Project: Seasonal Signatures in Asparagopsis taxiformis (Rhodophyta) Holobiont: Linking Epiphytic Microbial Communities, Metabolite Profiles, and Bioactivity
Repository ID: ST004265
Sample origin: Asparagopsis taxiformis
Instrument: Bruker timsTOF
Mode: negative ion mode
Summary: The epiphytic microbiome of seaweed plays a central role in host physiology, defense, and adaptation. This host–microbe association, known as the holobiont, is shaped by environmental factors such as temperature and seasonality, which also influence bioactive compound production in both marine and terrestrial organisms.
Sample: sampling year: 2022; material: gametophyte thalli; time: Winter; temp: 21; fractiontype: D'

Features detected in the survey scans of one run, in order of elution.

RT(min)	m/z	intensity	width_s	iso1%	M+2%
7.53	556.7471	2.4e3	8	-	-
7.53	350.8508	2.2e3	14	-	-
7.53	354.8476	2.0e3	13	-	-
7.53	442.7422	1.7e3	30	-	-
7.53	604.5776	1.5e3	22	-	-
7.53	464.6655	1.5e3	34	-	-
7.53	262.8384	1.2e3	23	-	-
7.56	542.6597	4.8e3	23	-	-
7.56	628.6091	3.9e3	25	-	-
7.56	327.1103	3.6e3	7	-	-
7.56	278.8303	3.5e3	12	-	-
7.56	474.7670	3.1e3	19	-	-
7.56	602.5783	3.0e3	24	-	-
7.56	844.4400	3.0e3	12	-	-
7.56	498.6698	2.8e3	23	-	-
7.56	840.4441	2.7e3	27	-	-
7.56	438.6657	2.1e3	7	-	-
7.56	440.7441	1.9e3	43	-	-
7.56	512.6548	1.5e3	7	-	-
7.56	490.6464	1.3e3	13	-	-
7.59	280.8283	5.8e3	12	-	-
7.59	282.8262	3.1e3	12	-	-
7.59	440.6635	2.7e3	14	-	-
7.59	442.6615	2.3e3	7	-	-
7.59	246.8262	2.2e3	22	-	-
7.59	136.8776	1.6e3	51	-	-
7.59	744.5065	1.5e3	38	-	-
7.59	776.5642	1.4e3	8	-	-
7.59	510.7280	1.3e3	15	-	-
7.59	103.0037	1.3e3	11	-	-
7.59	506.7309	1.3e3	15	-	-
7.61	470.7554	5.6e3	19	-	-
7.61	472.7534	4.3e3	27	-	-
7.61	431.3206	3.0e3	13	-	-
7.61	377.1695	2.9e3	9	-	-
7.61	468.7577	2.7e3	16	-	-
7.61	676.6272	1.6e3	10	-	-
7.61	441.1426	1.5e3	5	-	-
7.64	407.2215	7.7e3	11	26	-
7.64	401.1497	4.2e3	10	-	-
7.64	379.1677	3.5e3	9	-	-
7.64	449.1532	3.2e3	10	-	-
7.64	403.2058	3.1e3	11	-	-
7.64	513.1862	2.8e3	12	-	-
7.64	588.6143	2.1e3	11	-	-
7.66	399.1521	3.9e3	10	-	-
7.66	713.4836	2.4e3	7	-	-
7.66	413.2346	1.8e3	7	-	-
7.66	425.1854	1.5e3	10	-	-
7.68	473.1931	5.8e3	12	20	-
7.68	562.6002	4.1e3	24	-	-
7.68	427.2499	4.0e3	11	-	-
7.68	556.6069	3.6e3	8	-	-
7.68	449.2324	3.4e3	13	-	-
7.68	447.1557	3.3e3	11	-	-
7.68	530.7290	2.4e3	5	-	-
7.68	532.7470	1.9e3	7	-	-
7.68	530.7501	1.9e3	8	-	-
7.68	496.2461	1.3e3	9	-	-
7.70	560.6027	6.4e3	10	-	-
7.70	558.6049	6.3e3	8	-	-
7.70	226.1817	5.9e3	7	-	-
7.70	274.1850	5.2e3	12	-	-
7.70	462.3263	3.7e3	6	-	-
7.70	416.3205	3.5e3	7	-	-
7.70	532.7270	3.1e3	5	-	-
7.70	638.6501	1.2e3	6	-	-
7.74	714.5319	2.6e3	24	-	-
7.74	508.7408	2.0e3	14	-	-
7.75	317.2158	2.7e3	19	-	-
7.75	412.6850	1.4e3	15	-	-
7.77	334.8970	2.0e3	34	-	-
7.77	674.6518	1.7e3	13	-	-
7.77	676.6504	1.7e3	15	-	-
7.77	619.6104	1.6e3	6	-	-
7.77	724.5330	1.5e3	4	-	-
7.77	586.6020	1.3e3	7	-	-
7.79	616.6099	8.7e3	40	-	-
7.79	472.7690	3.6e3	18	-	-
7.79	572.6609	2.1e3	40	-	-
7.79	726.5295	1.7e3	4	-	-
7.79	312.9144	1.4e3	8	-	-
7.79	443.1412	1.4e3	11	-	-
7.79	570.6624	1.4e3	28	-	-
7.81	289.0096	5.0e3	4	-	-
7.81	263.1654	3.5e3	4	-	-
7.81	162.9603	1.4e3	10	-	-
7.81	777.5242	1.3e3	13	-	-
7.83	331.2314	4.3e3	4	-	-
7.83	510.7411	2.9e3	17	-	-
7.83	503.0663	2.4e3	8	-	-
7.83	668.5247	2.0e3	8	-	-
7.83	512.7395	2.0e3	11	-	-
7.85	447.1376	5.1e3	9	-	-
7.85	487.1306	1.9e3	4	-	-
7.85	520.6716	1.5e3	26	-	-
7.85	425.1564	1.4e3	7	-	-
7.85	276.7991	1.3e3	13	-	-
7.86	416.6809	1.4e3	15	-	-
7.91	594.6636	7.8e3	8	-	-
7.91	672.5915	4.1e3	6	-	-
7.91	670.5905	3.4e3	7	-	-
7.91	596.6647	2.1e3	5	-	-
7.91	718.5759	2.0e3	14	-	-
7.91	100.9861	1.2e3	9	-	-
7.93	391.1585	5.4e3	5	-	-
7.93	674.5888	3.5e3	6	-	-
7.93	596.5836	2.6e3	8	-	-
7.93	140.9784	1.4e3	28	-	-
7.95	395.0321	4.0e3	5	-	-
7.95	397.0292	3.0e3	5	-	-
7.95	480.8336	2.2e3	13	-	-
7.95	430.8145	2.1e3	17	-	-
7.95	428.8169	2.0e3	19	-	-
7.95	478.8361	1.8e3	7	-	-
7.95	248.9231	1.7e3	16	-	-
7.95	312.8229	1.3e3	12	-	-
7.97	694.6163	3.4e3	12	-	-
7.97	598.5819	3.3e3	19	-	-
7.97	692.6185	3.0e3	15	-	-
7.97	696.6150	2.5e3	15	-	-
7.97	690.6198	2.1e3	12	-	-
7.97	576.7195	1.4e3	8	-	-
7.99	445.3360	8.5e3	7	32	-
7.99	592.5661	8.4e3	7	-	-
7.99	510.7582	8.1e3	7	-	-
7.99	514.7547	7.5e3	7	-	-
7.99	596.5624	5.0e3	7	-	-
7.99	640.5521	4.9e3	9	-	-
7.99	642.5499	4.1e3	9	-	-
7.99	638.5533	3.8e3	10	-	-
7.99	590.5684	3.6e3	7	-	-
7.99	600.5803	2.9e3	43	-	-
7.99	640.6304	2.8e3	6	-	-
7.99	638.6338	2.6e3	18	-	-
7.99	676.4908	2.0e3	12	-	-
7.99	636.6339	1.9e3	9	-	-
8.02	574.6004	7.9e3	6	-	-
8.02	560.6029	7.5e3	8	-	-
8.02	284.7420	7.2e3	9	-	-
8.02	695.5243	7.0e3	41	-	-
8.02	576.5980	7.0e3	6	-	-
8.02	288.7380	6.6e3	10	-	-
8.02	558.6046	6.4e3	9	-	-
8.02	720.4372	5.7e3	8	-	-
8.02	718.4391	5.4e3	8	-	-
8.02	295.1896	5.0e3	6	-	-
8.02	766.4258	4.0e3	8	-	-
8.02	644.5091	4.0e3	6	-	-
8.02	716.4421	3.8e3	6	-	-
8.02	632.5208	3.8e3	8	-	-
8.02	414.7644	3.8e3	9	-	-
8.02	722.4365	3.5e3	8	-	-
8.02	572.6030	3.5e3	8	-	-
8.02	734.5693	3.4e3	16	-	-
8.02	578.5960	3.2e3	9	-	-
8.02	768.4238	3.0e3	6	-	-
8.02	742.5621	3.0e3	14	-	-
8.02	693.5262	3.0e3	19	-	-
8.02	764.4277	2.8e3	8	-	-
8.02	674.4923	2.2e3	10	-	-
8.02	366.1657	1.7e3	35	-	-
8.02	746.4344	1.4e3	10	-	-
8.02	170.8856	1.2e3	9	-	-
8.05	416.7622	4.3e3	9	-	-
8.05	372.6735	1.4e3	9	-	-
8.07	253.2179	6.1e3	6	-	-
8.07	690.5846	1.9e3	5	-	-
8.07	818.4897	1.4e3	20	-	-
8.07	164.8993	1.2e3	9	-	-
8.07	246.9256	1.2e3	14	-	-
8.09	516.6125	4.7e3	6	-	-
8.09	522.6071	4.7e3	5	-	-
8.09	588.6546	3.9e3	6	-	-
8.09	117.9286	3.3e3	78	-	-
8.09	688.5863	2.2e3	7	-	-
8.09	478.7965	2.0e3	5	-	-
8.09	480.7952	1.9e3	6	-	-
8.09	742.5071	1.4e3	12	-	-
8.09	622.6029	1.2e3	9	-	-
8.12	670.5768	7.2e3	7	-	-
8.12	250.1452	6.2e3	6	-	-
8.12	672.5745	5.4e3	9	-	-
8.12	668.5789	5.1e3	7	-	-
8.12	666.5793	2.8e3	5	-	-
8.12	508.7271	2.6e3	8	-	-
8.12	674.5736	2.0e3	6	-	-
8.12	506.7292	1.7e3	6	-	-
8.12	510.7252	1.6e3	5	-	-
8.15	481.2026	8.4e3	5	36	-
8.15	666.5453	2.1e3	8	-	-
8.15	584.6050	2.1e3	5	-	-
8.15	664.5478	2.0e3	5	-	-
8.17	668.5435	2.3e3	6	-	-
8.19	162.9012	1.9e3	10	-	-
8.19	343.1560	1.8e3	4	-	-
8.19	816.4874	1.4e3	8	-	-
8.20	391.1592	5.8e3	5	-	-
8.20	666.0604	4.2e3	5	-	-
8.20	624.4984	3.7e3	4	-	-
8.20	480.3071	2.0e3	8	-	-
8.22	256.8461	1.8e3	62	-	-
8.24	678.6203	4.9e3	7	-	-
8.24	676.6233	4.1e3	7	-	-
8.24	680.6192	3.0e3	13	-	-
8.24	614.7079	2.2e3	4	-	-
8.24	674.6251	1.9e3	4	-	-
8.24	136.8776	1.8e3	80	-	-
8.24	327.2363	1.8e3	8	-	-
8.26	479.3049	6.8e3	10	-	-
8.26	419.2841	5.2e3	10	-	-
8.26	644.6584	2.2e3	5	-	-
8.28	660.6553	8.1e3	8	-	-
8.28	718.5693	6.1e3	7	-	-
8.28	726.5669	4.8e3	6	-	-
8.28	656.6590	4.7e3	7	-	-
8.28	662.6534	4.1e3	8	-	-
8.28	311.2597	2.5e3	7	-	-
8.28	642.6612	2.4e3	13	-	-
8.28	465.2895	2.4e3	12	-	-
8.28	114.9342	1.8e3	46	-	-
8.30	652.5291	6.0e3	6	-	-
8.30	716.5638	4.3e3	7	-	-
8.30	588.6137	2.2e3	35	-	-
8.30	496.7617	2.0e3	6	-	-
8.30	590.6139	1.9e3	20	-	-
8.32	650.5322	5.0e3	6	-	-
8.32	654.5272	4.1e3	6	-	-
8.32	498.6517	2.4e3	42	-	-
8.32	170.8857	1.3e3	15	-	-
8.34	301.2176	7.2e3	6	-	-
8.34	372.6729	2.6e3	23	-	-
8.34	370.6745	2.2e3	15	-	-
8.34	443.1418	1.5e3	27	-	-
8.34	496.6540	1.4e3	11	-	-
8.36	500.6483	1.4e3	14	-	-
8.41	325.2757	1.6e3	5	-	-
8.43	395.2600	2.1e3	6	-	-
8.44	435.0337	5.4e3	6	-	-
8.44	413.0522	5.4e3	6	-	-
8.44	411.0537	3.0e3	5	-	-
8.44	433.0360	2.7e3	5	-	-
8.46	415.0501	3.0e3	5	-	-
8.46	437.0322	2.9e3	5	-	-
8.48	607.0987	4.4e3	5	-	-
8.48	529.1001	1.5e3	5	-	-
8.50	758.5293	3.4e3	8	-	-
8.50	754.5336	3.1e3	11	-	-
8.50	531.0969	2.6e3	5	-	-
8.50	676.6235	1.6e3	6	-	-
8.52	756.5317	4.4e3	8	-	-
8.52	678.6210	1.7e3	5	-	-
8.54	798.4840	6.9e3	5	-	-
8.54	736.5681	6.5e3	7	-	-
8.54	804.4773	6.0e3	6	-	-
8.54	429.2474	3.4e3	57	-	-
8.54	806.4759	1.8e3	5	-	-
8.57	640.6298	2.0e3	5	-	-
8.57	726.5805	1.6e3	5	-	-
8.59	343.2677	1.5e3	17	-	-
8.59	252.7520	1.2e3	19	-	-
8.61	138.8753	2.3e3	151	-	-
8.62	664.5099	2.5e3	5	-	-
8.62	465.2246	1.3e3	24	-	-
8.64	662.5140	3.4e3	5	-	-
8.66	332.8960	4.5e3	7	-	-
8.66	412.8219	2.1e3	7	-	-
8.66	414.8206	2.0e3	7	-	-
8.66	372.2947	1.8e3	8	-	-
8.66	469.2390	1.7e3	43	-	-
8.66	746.4350	1.6e3	5	-	-
8.69	334.8946	2.1e3	7	-	-
8.71	432.3159	1.7e3	7	-	-
8.73	134.9733	1.5e3	44	-	-
8.76	365.2187	1.4e3	17	-	-
8.76	430.2499	1.2e3	12	-	-
8.76	100.9335	1.1e3	10	-	-
8.78	369.2805	1.3e3	7	-	-
8.81	351.2906	7.9e3	7	30	-
8.81	534.3027	6.4e3	6	-	-
8.81	387.2935	6.2e3	8	-	-
8.85	428.3379	5.6e3	7	-	-
8.85	350.3063	5.2e3	10	-	-
8.85	403.3581	4.7e3	5	-	-
8.85	457.3319	4.5e3	5	-	-
8.85	429.3385	4.4e3	5	-	-
8.85	368.3170	1.5e3	7	-	-
8.87	554.8033	7.4e3	5	-	-
8.87	552.8055	4.8e3	5	-	-
8.87	556.8015	4.6e3	5	-	-
8.87	467.2316	3.4e3	64	-	-
8.87	518.6094	2.3e3	9	-	-
8.92	692.2896	3.1e3	34	-	-
8.94	246.8259	1.5e3	50	-	-
8.94	468.2339	1.4e3	28	-	-
8.97	313.1916	7.5e3	9	-	-
8.97	621.4042	6.2e3	9	57	-
8.97	487.1920	6.0e3	54	-	-
8.97	788.4993	5.6e3	7	-	-
8.97	786.5011	5.5e3	7	-	-
8.97	273.2441	5.5e3	7	-	-
8.97	439.1715	5.2e3	7	-	-
8.97	256.8455	5.1e3	9	-	-
8.97	666.2384	4.5e3	7	-	-
8.97	495.3178	4.5e3	7	-	-
8.97	373.2027	4.2e3	11	-	-
8.97	573.4482	3.9e3	7	-	-
8.97	790.4984	3.7e3	7	-	-
8.97	784.5022	3.3e3	7	-	-
8.97	254.2489	2.5e3	7	-	-
8.97	357.1414	2.2e3	7	-	-
8.97	242.1763	2.1e3	20	-	-
8.97	172.9582	2.1e3	40	-	-
8.97	242.7497	1.6e3	17	-	-
8.97	367.1627	1.3e3	20	-	-
9.00	489.1897	6.0e3	57	37	18
9.00	455.3531	5.8e3	7	-	-
9.00	485.3484	3.9e3	7	-	-
9.00	868.5111	2.8e3	7	-	-
9.00	315.1890	2.6e3	7	-	-
9.00	411.1694	2.0e3	21	-	-
9.00	419.1526	1.7e3	11	-	-
9.00	607.5107	1.6e3	7	-	-
9.00	353.2144	1.5e3	7	-	-
9.00	221.1548	1.5e3	9	-	-
9.04	465.3375	5.7e3	25	-	-
9.04	355.2129	2.2e3	11	-	-
9.04	447.2384	1.8e3	39	-	-
9.07	372.6726	1.6e3	21	-	-
9.09	672.2928	7.0e3	18	32	-
9.09	423.0275	3.5e3	39	-	-
9.12	465.2247	1.3e3	7	-	-
9.15	282.2805	1.4e3	22	-	-
9.15	154.9472	1.1e3	9	-	-
9.15	476.3871	1.1e3	11	-	-
9.18	446.2417	4.1e3	42	-	-
9.18	681.3210	4.0e3	11	-	-
9.18	682.3323	2.9e3	37	-	-
9.18	678.2773	2.4e3	35	-	-
9.18	536.2947	1.7e3	19	-	-
9.21	470.2230	6.9e3	6	-	-
9.21	138.9398	3.4e3	18	-	-
9.21	405.0364	2.3e3	27	-	-
9.21	185.0610	1.4e3	22	-	-
9.24	477.0601	8.3e3	8	-	-
9.24	476.2761	5.8e3	27	29	-
9.24	480.2517	5.6e3	9	-	-
9.24	479.0574	5.4e3	8	-	-
9.24	441.2297	4.7e3	11	-	-
9.24	475.0623	4.1e3	8	-	-
9.24	140.9380	3.2e3	15	-	-
9.24	456.2705	1.7e3	32	-	-
9.24	465.0647	1.5e3	8	-	-
9.27	656.5652	6.5e3	7	-	-
9.27	671.2671	5.5e3	6	-	-
9.27	496.2819	4.8e3	25	29	-
9.27	611.5438	3.8e3	13	48	-
9.27	466.3408	2.4e3	23	-	-
9.27	305.0033	2.4e3	28	-	-
9.27	391.0210	2.1e3	24	-	-
9.27	332.2961	1.8e3	32	-	-
9.31	640.3029	7.3e3	27	31	-
9.31	469.2872	3.0e3	61	-	-
9.34	666.3025	7.1e3	28	36	-
9.34	463.0661	2.9e3	11	-	-
9.34	345.0161	2.1e3	19	-	-
9.36	262.8388	1.5e3	10	-	-
9.39	828.5917	2.1e3	30	-	-
9.41	488.1942	1.9e3	43	-	-
9.44	841.6035	5.3e3	39	58	-
9.44	575.1413	3.4e3	7	-	-
9.44	561.1248	3.2e3	7	-	-
9.44	551.0968	3.1e3	7	-	-
9.44	817.5602	1.6e3	31	-	-
9.44	634.2915	1.2e3	7	-	-
9.46	827.5880	3.4e3	33	-	-
9.46	681.6230	1.6e3	28	-	-
9.46	740.6407	1.4e3	26	-	-
9.46	835.5577	1.2e3	15	-	-
9.48	307.2645	3.8e3	17	-	-
9.48	495.3217	1.6e3	8	-	-
9.50	726.6250	1.6e3	24	-	-
9.53	305.2488	3.7e3	9	-	-
9.53	236.1056	1.4e3	14	-	-
9.56	127.0014	1.6e3	40	-	-
9.59	715.4589	2.5e3	8	-	-
9.59	488.2575	2.5e3	10	-	-
9.59	612.2730	2.0e3	7	-	-
9.62	652.2872	4.0e3	10	-	-
9.62	625.5599	3.4e3	12	-	-
9.62	323.2594	2.7e3	9	-	-
9.62	638.2717	2.5e3	8	-	-
9.65	428.3209	4.4e3	7	-	-
9.65	270.2075	2.1e3	9	-	-
9.65	605.4789	2.1e3	42	-	-
9.68	720.2943	8.2e3	12	31	-
9.68	395.3170	5.2e3	7	-	-
9.68	328.2861	3.8e3	10	-	-
9.68	734.3092	2.0e3	7	-	-
9.68	479.3056	1.2e3	10	-	-
